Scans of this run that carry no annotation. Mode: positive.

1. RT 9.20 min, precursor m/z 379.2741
peaks = [(107.082,51),(109.099,54),(112.114,42),(116.961,45),(127.993,42),(131.002,64),(131.945,41),(150.965,42),(174.992,115),(176.980,53),(182.992,43),(189.008,56),(191.000,45),(197.019,69),(199.005,61),(209.034,45),(225.046,79),(275.073,63),(337.209,45),(339.220,151),(340.223,76),(379.279,1000)]

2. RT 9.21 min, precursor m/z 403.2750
peaks = [(88.947,603),(93.067,713),(157.111,816),(166.982,1000),(185.069,640),(241.030,684),(243.945,566),(245.029,883),(269.968,574),(289.946,904),(337.202,853)]

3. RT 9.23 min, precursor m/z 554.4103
peaks = [(93.065,115),(109.098,63),(121.101,135),(131.003,140),(135.113,63),(149.015,141),(167.026,56),(207.137,79),(223.049,190),(244.147,98),(265.252,89),(321.207,256),(322.219,69),(339.220,1000),(339.286,119),(340.227,245),(341.224,92),(357.235,98),(376.273,162),(395.247,135),(396.248,77),(552.382,63)]

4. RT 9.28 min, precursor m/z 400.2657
peaks = [(91.055,303),(97.096,224),(98.973,403),(105.069,292),(109.099,355),(119.086,303),(121.101,212),(123.116,201),(135.119,185),(145.101,464),(147.116,269),(149.133,253),(159.001,180),(173.130,263),(189.124,190),(199.001,249),(213.043,176),(335.229,168),(359.227,1000),(361.233,369),(377.239,560),(378.244,249)]

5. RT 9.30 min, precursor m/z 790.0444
peaks = [(95.084,67),(105.070,67),(133.101,73),(184.073,1000),(185.076,121),(219.172,120),(275.195,112),(303.269,259),(335.256,229),(337.209,70),(349.238,90),(377.200,101),(378.205,77),(395.211,79),(403.285,319),(404.285,424),(405.292,442),(406.293,285),(409.296,381),(437.219,213),(609.449,160),(610.455,124)]

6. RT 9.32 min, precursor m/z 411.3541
peaks = [(95.084,472),(107.084,447),(109.099,954),(119.086,467),(121.100,525),(123.117,336),(133.099,858),(135.116,631),(149.132,383),(159.116,317),(161.131,530),(163.148,331),(175.149,851),(177.163,462),(187.149,455),(189.164,730),(191.179,538),(201.163,534),(203.180,1000),(215.176,353),(243.210,427),(257.225,336)]

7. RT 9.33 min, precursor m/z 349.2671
peaks = [(95.079,34),(98.980,32),(109.065,94),(110.050,33),(123.080,123),(133.098,50),(151.118,33),(171.117,33),(179.142,1000),(180.148,130),(193.163,91),(203.144,33),(237.106,35),(261.181,31),(293.210,122),(331.269,33),(347.173,37)]

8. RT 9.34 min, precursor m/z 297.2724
peaks = [(81.067,239),(91.053,227),(93.069,607),(95.085,594),(97.063,463),(97.100,239),(107.084,883),(109.099,277),(111.079,356),(111.116,207),(121.100,894),(125.095,274),(135.115,1000),(136.118,180),(149.132,495),(153.126,120),(163.148,173),(177.163,145),(191.176,181),(205.197,166),(247.240,317),(265.254,204)]

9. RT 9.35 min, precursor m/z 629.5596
peaks = [(97.100,71),(109.099,52),(111.114,59),(121.100,107),(123.115,48),(135.115,151),(139.111,70),(149.131,186),(153.125,61),(163.146,149),(165.162,51),(167.142,67),(177.164,78),(191.180,73),(195.173,75),(205.195,48),(247.242,963),(248.244,175),(265.253,960),(266.255,162),(297.279,1000),(298.282,183)]

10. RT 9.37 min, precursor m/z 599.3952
peaks = [(121.099,170),(135.116,145),(181.052,132),(183.032,151),(187.026,143),(197.047,127),(199.026,155),(201.043,130),(209.047,130),(223.063,125),(269.033,159),(283.047,192),(303.268,448),(321.279,1000),(322.282,247),(335.186,166),(349.203,133),(375.197,308),(395.209,146),(437.217,544),(438.224,202),(439.218,231)]

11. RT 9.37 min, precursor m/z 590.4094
peaks = [(98.974,112),(189.121,114),(201.005,87),(210.127,911),(211.133,69),(219.018,173),(219.135,325),(303.263,75),(321.278,410),(322.281,140),(335.228,168),(359.225,1000),(360.230,259),(363.216,96),(377.235,662),(378.240,196),(400.276,219),(400.780,81),(401.237,523),(402.238,171),(419.247,284),(420.250,73)]

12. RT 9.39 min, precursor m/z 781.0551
peaks = [(210.127,52),(219.133,24),(321.280,17),(359.226,13),(400.274,137),(400.776,71),(401.241,11),(401.277,22),(403.282,1000),(404.286,137)]

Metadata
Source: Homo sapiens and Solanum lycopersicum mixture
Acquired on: maXis
Extract: 70/30 methanol/water, SPE Oasis HLB
Serum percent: 40
Material: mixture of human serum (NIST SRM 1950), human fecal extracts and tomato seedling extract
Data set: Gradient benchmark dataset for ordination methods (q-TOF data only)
